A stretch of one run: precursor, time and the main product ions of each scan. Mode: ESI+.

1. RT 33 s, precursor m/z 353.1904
139.0728:100 151.0728:87 183.0990:50 171.0990:20 289.1380:8 195.0990:7 163.0726:5 153.0887:5 321.1655:3 165.0884:3 69.0336:3 152.0759:2 136.0619:2 136.0759:2 184.1018:2 292.0908:1 127.0726:1 95.0858:1

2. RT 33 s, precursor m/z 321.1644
151.0728:100 183.0991:64 139.0728:39 257.0445:13 275.0554:9 257.0808:5 153.0882:5 173.1292:3 163.1119:3 152.0774:3 99.0443:2 184.1038:2 281.0221:2 285.1489:2 303.1584:2 286.1286:2 243.1234:2 86.0964:2 289.1374:2 181.1222:1 69.0336:1 239.0703:1

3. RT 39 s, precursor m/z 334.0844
293.0583:100 288.0530:68 270.0424:54 311.0688:28 294.0641:9 158.9741:8 334.0870:7 289.0572:6 252.0311:5 176.9843:5 159.0920:4 271.0458:4 257.0817:4 150.0634:3 149.0597:3 120.0577:3 86.0965:3 141.0659:2 170.0603:2 312.0710:2 269.1179:1 317.1141:1

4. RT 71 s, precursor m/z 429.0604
226.0387:100 208.0282:37 56.9651:17 341.0805:10 244.0493:9 252.0179:7 184.0283:7 227.0421:5 359.0914:4 214.1072:4 270.0280:4 190.0169:3 249.0551:3 110.0599:3 178.0499:3 299.0704:3 231.0445:2 317.0788:2 412.2834:2 272.0804:2 134.0599:2 166.0175:1

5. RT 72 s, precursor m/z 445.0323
224.0005:100 297.0314:73 315.0422:55 296.0242:55 134.0601:44 273.0315:41 339.0419:32 314.0343:32 272.0242:31 222.9925:23 242.0106:20 267.9903:18 205.9897:18 359.0306:15 241.0030:15 194.9613:15 341.0212:14 110.0601:13 151.9792:11 338.0322:11 181.9905:10 356.0453:10

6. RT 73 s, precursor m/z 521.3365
485.3584:100 102.0915:48 486.3610:18 184.1697:9 302.1979:9 123.1166:2 178.0504:2 130.1595:2 84.0806:1

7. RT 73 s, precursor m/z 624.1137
226.0388:100 208.0283:40 341.0806:29 359.0913:12 244.0495:10 56.9651:9 252.0179:7 299.0698:5 429.0598:5 343.0594:4 385.0688:4 190.0166:4 227.0415:4 270.0281:3 317.0813:3 249.0553:3 342.0849:2 184.0284:2 382.1062:2 209.0315:1 231.0454:1

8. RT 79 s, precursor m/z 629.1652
226.0388:100 390.1225:45 208.0281:35 257.0697:30 341.0806:24 275.0806:20 372.1113:14 359.0912:13 408.1342:13 244.0492:9 434.1090:8 56.9650:8 348.1114:7 366.1221:6 252.0181:6 190.0185:6 323.0497:5 239.0597:5 299.0708:4 429.0605:4 391.1247:4 227.0410:2

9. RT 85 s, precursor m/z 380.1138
299.0348:100 287.0349:85 317.0457:38 335.0555:16 257.0243:15 300.0382:10 288.0380:10 190.0865:9 130.0652:5 118.0652:3 334.1592:3 165.0912:3 220.0535:3 189.1638:3 245.0252:3 281.0493:3 216.0882:2 116.0708:2 318.0501:2 95.0853:2 172.0757:2 225.1267:2

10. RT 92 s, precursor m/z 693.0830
357.0380:100 359.0352:79 358.0410:21 360.0381:6 485.0516:1

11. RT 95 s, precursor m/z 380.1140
299.0349:100 287.0350:75 317.0455:34 257.0244:13 335.0562:12 300.0388:10 288.0381:7 190.0861:6 380.1125:5 245.0241:5 130.0654:4 318.0479:4 178.0420:4 148.0758:4 269.0246:3 118.0653:3 258.0077:2 220.0522:2 281.0254:1 123.0444:1 263.0580:1 121.1015:1

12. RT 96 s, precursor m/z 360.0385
360.0382:100 257.0895:6 116.1071:5 216.1233:4 306.0690:3 264.0591:3 177.0882:2

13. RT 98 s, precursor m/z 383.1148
301.0318:100 289.0322:76 302.0351:28 319.0406:24 290.0360:20 291.0289:19 259.0210:19 151.0728:17 303.0302:17 337.0502:12 183.0994:10 321.0404:10 190.0865:8 130.0652:8 247.0206:7 139.0730:7 320.0458:4 195.0995:4 221.0119:4 81.0699:3 336.9604:3 317.0450:3

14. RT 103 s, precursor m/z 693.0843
357.0380:100 359.0352:91 358.0411:21 360.0397:6

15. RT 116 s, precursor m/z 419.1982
249.1073:100 205.0810:59 419.1997:24 237.1070:17 298.2014:14 84.0808:9 161.0547:8 250.1091:6 149.0236:4 193.0811:3 123.1168:3 71.0855:2 206.0823:1 397.0433:1 57.0704:1 279.0533:1

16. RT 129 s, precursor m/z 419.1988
249.1073:100 205.0811:50 419.1998:18 237.1072:14 161.0547:7 250.1097:6 298.2018:5 84.0809:5 193.0809:4 206.0837:3 71.0857:2 123.1170:2 149.0231:2

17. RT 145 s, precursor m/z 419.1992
249.1072:100 205.0810:49 419.1997:22 237.1072:16 250.1103:6 161.0547:6 193.0807:4 298.2018:2 135.0439:2 71.0852:2 173.0546:2 206.0824:2 149.0231:2 387.1725:1 84.0806:1

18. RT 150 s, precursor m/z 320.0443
274.0710:100 269.0334:98 287.0438:61 231.0653:54 297.0279:52 225.0435:47 207.0332:43 259.0603:42 279.0169:33 135.0441:30 84.9597:26 133.0648:23 221.0120:23 203.0703:21 251.0226:13 246.0756:12 235.0285:11 302.0676:10 257.0813:9 239.0229:8 270.0361:8 257.0455:8

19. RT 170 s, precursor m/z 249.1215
208.0945:100 124.0734:42 107.0104:18 120.0808:8 166.0863:6 209.0979:5 125.0210:5 162.0913:4 207.0651:4 106.0863:1 57.0702:1 125.0767:1 162.0548:1 106.0265:1 232.0963:1

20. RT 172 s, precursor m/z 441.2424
195.0990:100 165.0883:66 183.0990:59 153.0883:57 345.1640:31 151.0727:26 227.1252:22 181.0833:13 164.0820:13 409.2171:7 398.2078:5 139.0728:5 196.1026:5 215.1252:5 177.0885:4 377.1898:4 239.1248:4 163.0728:4 225.1092:3 199.0968:3 346.1678:3 110.0714:3

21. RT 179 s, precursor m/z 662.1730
305.0655:100 323.0761:59 263.0551:52 340.1021:19 306.0692:9 219.0651:9 221.0441:6 264.0582:5 324.0800:5 639.1181:3 235.0593:3 279.1175:3 621.1045:2 261.0759:2 489.1402:2 249.1073:1 291.0526:1 217.0819:1 193.0488:1 341.1058:1 281.0662:1 515.1242:1

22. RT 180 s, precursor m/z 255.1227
123.0441:100 255.1249:96 191.1067:88 219.1015:80 237.1120:54 210.1123:33 97.0648:32 209.1152:28 173.0961:23 201.0910:16 198.1124:15 141.0547:14 238.1076:11 177.0908:11 227.1391:10 155.0358:10 159.0802:10 95.0491:9 236.0635:8 127.0754:8 153.0183:7 145.1013:7

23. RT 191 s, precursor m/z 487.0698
315.0652:100 287.0703:28 367.0600:24 333.0757:21 316.0694:16 385.0704:15 305.0808:12 339.0650:12 397.0164:10 387.0318:8 359.0366:7 357.0756:5 433.0378:5 288.0743:4 368.0635:4 303.0655:4 371.0369:3 343.0403:3 351.0872:3 334.0794:3 403.0809:2 340.0690:2

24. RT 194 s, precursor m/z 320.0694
279.0428:100 274.0374:68 256.0268:63 297.0532:21 206.0424:12 320.0681:9 259.0595:9 280.0452:8 285.0758:8 120.0575:8 163.0727:7 238.0151:6 158.9738:6 302.1571:6 273.0756:6 160.0954:6 225.1095:5 179.1068:5 159.0918:5 151.0389:4 275.0392:4 188.0319:4

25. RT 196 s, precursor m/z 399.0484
399.0484:100 339.0273:36 340.0305:3 303.0294:2 299.1004:1 291.1229:1 263.0584:1 123.0802:1 193.0496:1 95.0854:1 281.1502:1 81.0700:1 382.0934:1

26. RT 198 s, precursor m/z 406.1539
362.1906:100 258.0650:88 258.0920:62 276.0757:22 242.0969:22 389.0327:14 363.1936:14 319.0270:12 240.0545:12 288.0628:9 275.0376:8 349.0970:8 301.0173:8 378.1855:7 362.1057:7 287.0562:7 273.0215:7 380.2014:7 363.1111:6 281.0808:6 291.0325:5 315.0326:5

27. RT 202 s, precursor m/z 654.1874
420.0980:100 378.0508:50 421.1009:13 379.0535:6 89.0598:6 377.0427:4 133.0861:3 345.0168:3 360.0402:3 336.0031:2 336.0403:2 347.1122:1 235.0963:1 331.1167:1 334.9955:1

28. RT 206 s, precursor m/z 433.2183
223.1442:100 195.1493:78 251.1392:23 167.1543:9 224.1475:8 433.2244:7 196.1528:6 241.1546:3 98.0965:3 96.0807:3 378.0508:3 217.1266:2 216.1233:2 218.1283:2 269.1500:2 252.1422:2 84.0807:2 123.1168:1

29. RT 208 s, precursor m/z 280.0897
217.0860:100 261.0758:81 243.0652:31 280.0897:25 218.0893:24 262.0792:23 233.0809:22 215.0703:16 235.0968:9 189.0911:9 244.0686:8 187.0754:8 175.0754:6 234.0843:5 199.0755:5 216.0739:4 219.0652:3 161.0962:3 185.0597:3 236.0999:2 174.0676:2 205.0859:2

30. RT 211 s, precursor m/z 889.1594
549.0849:100 303.0501:70 261.0761:65 290.0235:65 536.0740:47 523.1053:42 531.0740:36 566.1158:35 217.0859:31 567.1438:26 537.0809:25 257.0816:23 345.0573:23 504.0863:22 277.0714:21 291.0546:20 476.0940:20 305.0656:17 231.0653:11 243.0649:11 550.0872:11 505.0898:11

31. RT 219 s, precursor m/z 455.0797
287.0703:100 315.0652:94 316.0719:46 288.0750:17 333.0756:16 317.0768:5 437.0687:5 455.0795:4 307.0603:4 259.0754:3 303.0656:2 334.0798:2 305.0807:2 289.0493:1 289.0831:1

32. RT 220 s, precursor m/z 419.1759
419.1747:100 362.1051:35 363.1118:14 378.0509:11 362.0320:2 58.0664:2 86.0976:2 377.1576:2 401.1605:1 401.1961:1 345.0168:1 143.0815:1 364.1160:1 300.0330:1 401.0440:1 344.0222:1 356.1144:1 177.0888:1 324.1028:1 283.1738:1 377.0430:1 336.0407:1

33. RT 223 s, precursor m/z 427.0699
272.0681:100 273.0726:18 251.1755:17 206.1541:5 252.1789:3 243.0652:3 279.1704:3 244.0726:2 274.0777:2 386.1577:2 136.0759:2 290.0786:2 398.0648:1 86.0600:1 271.0605:1 303.0334:1 216.9899:1 275.0373:1 169.0497:1 151.0728:1 123.0441:1 72.0809:1

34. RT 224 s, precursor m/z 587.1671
171.0563:100 587.1667:59 299.1036:54 170.0485:26 301.1191:22 281.0932:9 267.1317:5 569.1613:5 300.1070:4 310.0447:3 136.0618:3 196.0948:3 172.0598:2 541.1601:2 543.1783:2 125.0686:2 139.0840:2 170.0783:2 324.0066:2 302.1223:1 98.0602:1 227.0457:1

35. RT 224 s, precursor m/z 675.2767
341.1357:100 357.1307:16 342.1392:10 358.1341:2

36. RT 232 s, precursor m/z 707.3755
387.2140:100 247.1670:24 388.2175:22 341.1358:4 248.1703:4 342.1390:4 343.1505:3 257.0807:3 389.2200:3 275.0916:1

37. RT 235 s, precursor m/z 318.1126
272.0807:100 290.0913:27 254.0699:13 295.0965:11 273.0842:6 236.0585:4 277.0857:2 259.1311:2 229.0745:2 301.1435:2 211.0642:2 148.0758:2 291.0943:2 107.0857:1 313.1071:1 153.0183:1 81.0700:1

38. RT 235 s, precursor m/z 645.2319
448.1290:100 392.0664:94 336.0040:14 449.1320:13 393.0691:9 345.0164:6 374.0559:4 350.0561:2 334.9956:2 278.9824:2 419.0897:2 391.0635:1 337.0072:1 363.0273:1 280.0504:1 180.1019:1

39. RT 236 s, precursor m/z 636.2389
636.2392:100 457.1451:58 439.1342:13 278.0503:11 458.1475:8 442.0849:6 456.1505:5 180.1020:4 124.0394:3 440.1373:3 472.1317:2 138.0914:2 401.0815:2 362.0711:2 400.0747:1 415.1339:1 277.0544:1 579.1680:1 471.1254:1 438.1385:1 410.0934:1 383.0710:1

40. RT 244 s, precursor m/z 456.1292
278.0460:100 220.9745:37 260.0344:24 301.0608:15 400.0695:12 202.9637:8 439.1349:8 163.0728:7 288.0405:6 180.1021:6 279.0482:6 243.9903:5 277.0559:4 276.0553:4 362.0719:3 401.0778:3 261.0397:3 415.1337:3 124.0395:3 138.0915:3 234.0550:3 382.0591:3

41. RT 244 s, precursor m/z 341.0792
220.9745:100 243.9905:73 202.9636:17 189.0547:8 299.0891:7 230.9702:7 144.9822:4 221.9777:4 244.9938:4 278.0507:3 201.0887:3 300.0921:2 319.0769:2 121.1014:2 165.1275:2 174.9690:2 173.0600:1 211.1319:1 247.9977:1 285.0766:1 259.0965:1 147.1169:1

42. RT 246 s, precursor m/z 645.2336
448.1292:100 392.0666:90 336.0041:14 449.1322:13 393.0694:10 345.0166:5 374.0560:4 350.0558:2 334.9958:2 419.0905:2 278.9822:2 391.0643:1 337.0073:1 280.0503:1 180.1016:1

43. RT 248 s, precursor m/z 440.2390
265.1913:100 281.1498:31 293.1861:21 197.1287:19 309.1448:18 440.2379:18 263.1394:12 266.1945:9 235.1443:7 153.0481:7 220.1697:7 206.1180:6 86.0965:4 423.2538:3 282.1530:3 198.1126:3 139.0729:3 178.1230:3 294.1895:2 248.1644:2 180.1019:2 422.2290:2

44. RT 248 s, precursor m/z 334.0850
293.0583:100 288.0530:68 270.0424:62 311.0689:24 272.0919:22 334.0840:14 294.0611:10 317.0809:9 158.9740:8 289.0548:7 252.0310:6 271.0448:5 274.0793:4 176.9843:3 273.0753:3 312.0721:3 300.0877:2 161.0964:2 317.1359:2 257.0802:2 224.0362:2 256.0681:1

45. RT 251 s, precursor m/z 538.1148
496.1039:100 178.0840:34 311.0525:32 208.0404:30 310.0449:26 209.0481:18 538.1146:18 497.1071:15 478.0932:5 293.0423:5 425.0177:5 252.0667:4 494.1255:4 265.0475:3 309.0371:3 297.0194:3 210.0557:3 312.0564:2 353.0626:2 452.1126:2 481.0805:2 521.0927:2

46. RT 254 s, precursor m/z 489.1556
392.0663:100 448.1289:80 336.0039:20 449.1321:12 393.0692:11 345.0166:9 374.0559:5 350.0556:4 334.9958:3 278.9825:3 391.0583:3 419.0898:2 180.1019:2 293.9932:2 337.0066:2 489.1592:2 280.0503:2 363.0274:2 346.0205:1 322.0602:1 273.0756:1

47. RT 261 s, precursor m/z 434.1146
378.0508:100 434.1149:68 392.0663:43 399.1776:19 315.1569:17 345.0167:16 393.0694:16 336.0034:14 379.0538:12 403.2094:12 417.1877:10 360.0397:8 336.0416:6 278.9822:6 315.0652:5 334.9963:5 234.1490:5 197.1288:5 86.0965:5 275.0564:5 174.0220:4 337.0085:4

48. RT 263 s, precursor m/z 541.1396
541.1399:100 443.0660:96 387.0033:37 362.0446:20 81.0699:16 444.0693:13 334.0133:13 344.0335:11 203.0340:7 428.0807:5 523.1016:5 388.0069:4 385.9943:4 363.0495:4 454.0505:4 385.0608:3 388.9819:3 288.0529:3 292.0028:3 427.0705:3 270.0424:3 99.0805:3

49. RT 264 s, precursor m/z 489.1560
392.0663:100 448.1288:78 336.0038:19 449.1319:13 393.0691:12 345.0165:9 374.0559:5 350.0555:4 334.9954:3 391.0582:3 278.9824:3 419.0900:2 180.1019:2 337.0068:2 280.0502:2 293.9932:2 363.0274:2 489.1579:2 346.0210:1 322.0608:1

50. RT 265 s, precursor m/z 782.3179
392.0664:100 448.1290:86 498.1667:67 380.1392:51 337.1221:40 337.0847:34 385.1208:26 541.2236:23 328.0717:23 324.0767:22 485.1606:19 338.0819:18 336.0039:15 499.1696:14 449.1319:14 393.0692:13 281.0581:12 253.9984:11 442.1422:10 272.0092:9 381.0976:9 585.2132:8

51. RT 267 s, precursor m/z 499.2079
199.1329:100 338.1686:66 165.0659:66 499.2034:59 195.0766:53 481.1966:52 223.0715:30 225.0846:19 233.1173:19 177.0660:17 293.0775:16 439.1498:15 200.1363:15 132.0571:15 119.0731:9 211.1315:9 205.0612:9 217.1222:9 207.0740:8 482.2002:7 89.0597:7 140.0319:7

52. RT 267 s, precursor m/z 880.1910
448.1288:100 392.0663:87 683.0853:14 449.1320:14 336.0038:13 393.0690:10 564.0641:6 508.0018:6 345.0164:5 374.0557:4 665.0759:4 582.0764:3 684.0869:3 606.0627:2 350.0554:2 334.9958:2 419.0895:2 391.0593:2 278.9819:2 637.0794:2 565.0679:1 446.1329:1

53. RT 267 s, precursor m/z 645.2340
448.1288:100 392.0663:90 336.0038:15 449.1319:13 393.0692:10 345.0165:5 374.0559:4 350.0556:2 334.9956:2 278.9821:2 363.0272:1 419.0890:1 180.1019:1 337.0063:1 280.0496:1 391.0602:1

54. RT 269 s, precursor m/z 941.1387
509.0767:100 453.0141:40 510.0797:14 683.0862:5 454.0166:4 452.0064:4 625.0114:4 744.0335:3 347.9927:3 448.1290:3 396.9973:2 392.0667:2 564.0643:2 508.0024:2 414.0034:2 425.0202:1 508.0842:1 383.0087:1 726.0206:1 507.0824:1 388.0238:1 665.0787:1

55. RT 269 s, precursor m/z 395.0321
354.0058:100 330.9899:83 349.0004:80 376.1162:26 395.0326:20 355.0084:12 350.0035:9 331.9931:8 377.1192:8 312.9775:8 372.0166:7 349.0355:4 74.0965:4 305.0118:3 358.1051:3 344.9697:3 86.0601:3 377.2359:2 198.1125:2 121.1013:2 109.1012:2 145.1013:2

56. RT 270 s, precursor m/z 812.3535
556.1989:100 392.0781:85 615.2482:66 597.2382:41 391.0711:34 557.2024:26 616.2517:17 416.1516:13 393.0818:12 307.0138:11 448.1291:11 598.2418:10 398.1412:9 147.1169:8 539.1971:7 335.0087:7 342.0908:6 298.0652:5 363.0758:5 483.1716:4 374.0690:4 457.1908:4

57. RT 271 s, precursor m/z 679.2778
377.1271:100 679.2778:57 179.1067:39 359.1164:38 237.0799:25 319.1540:18 255.0906:13 400.1431:12 343.0272:11 378.1306:10 283.1330:9 273.0757:9 161.0962:8 301.1435:8 255.1370:7 139.0577:6 395.1376:5 259.1329:4 123.0441:4 360.1190:4 539.2316:3 119.0855:3

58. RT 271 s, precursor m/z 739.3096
293.0835:100 739.3124:89 419.1492:73 375.0885:48 267.0315:47 362.1176:46 393.0998:43 401.1407:30 542.2320:25 662.2532:22 679.2549:21 251.0365:21 680.2586:17 259.0780:15 663.2568:15 376.0932:14 357.0775:12 383.1300:11 420.1528:11 442.1674:11 374.0807:10 377.1019:10

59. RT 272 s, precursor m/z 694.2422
393.0995:100 694.2422:97 375.0884:90 267.0315:69 514.1284:42 356.0704:40 374.0809:35 357.0773:20 676.2313:18 329.0830:15 512.1124:14 416.1154:14 554.1959:12 235.0415:10 515.1328:10 394.1029:9 376.0922:9 555.2018:6 310.0648:6 392.0929:5 536.1869:5 253.0521:5

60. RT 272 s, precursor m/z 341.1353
341.1356:100 201.0886:52 163.0365:18 278.0501:4 202.0919:3 319.0765:2 282.0758:2 214.1801:1 324.0866:1 242.1140:1 164.0397:1 237.0798:1 198.1124:1 121.1011:1 323.1638:1 95.0856:1 123.0440:1 277.0536:1 145.1013:1 81.0700:1 107.0858:1 318.0813:1

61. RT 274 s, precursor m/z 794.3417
392.0673:100 448.1290:91 597.2383:48 437.2160:19 391.0709:18 449.1319:14 336.0043:13 598.2422:11 439.1792:11 393.0705:10 434.2079:9 358.1097:9 210.1125:9 457.1916:7 434.7084:6 498.1578:6 307.0135:5 242.0752:5 345.0165:5 374.0580:5 312.1705:5 579.2267:5

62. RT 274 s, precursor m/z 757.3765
437.2157:100 343.1513:20 438.2188:17 203.1043:6 401.1949:4 344.1549:2 163.0365:2 419.2053:1 439.2273:1

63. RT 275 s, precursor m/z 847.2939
434.1145:100 415.2334:87 378.0505:68 433.0695:59 312.1705:52 415.0593:33 376.0500:26 199.1442:24 302.1500:22 434.2026:19 358.0378:18 416.2368:18 171.1491:17 369.0536:15 437.2155:13 217.0972:12 330.1811:11 392.0664:11 432.1189:11 256.1809:10 238.1550:10 358.2122:10

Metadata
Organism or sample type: Alternaria
Acquired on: Q Exactive
Study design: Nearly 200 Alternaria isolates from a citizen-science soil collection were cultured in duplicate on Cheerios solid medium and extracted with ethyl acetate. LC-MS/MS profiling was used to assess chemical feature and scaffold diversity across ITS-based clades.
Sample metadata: material: fungal culture extract; extract: ethyl acetate; time: 3 weeks; method: C18 reverse phase, positive ESI, Q Exactive
Dataset: Chemical and Genetic Fungal Diversity
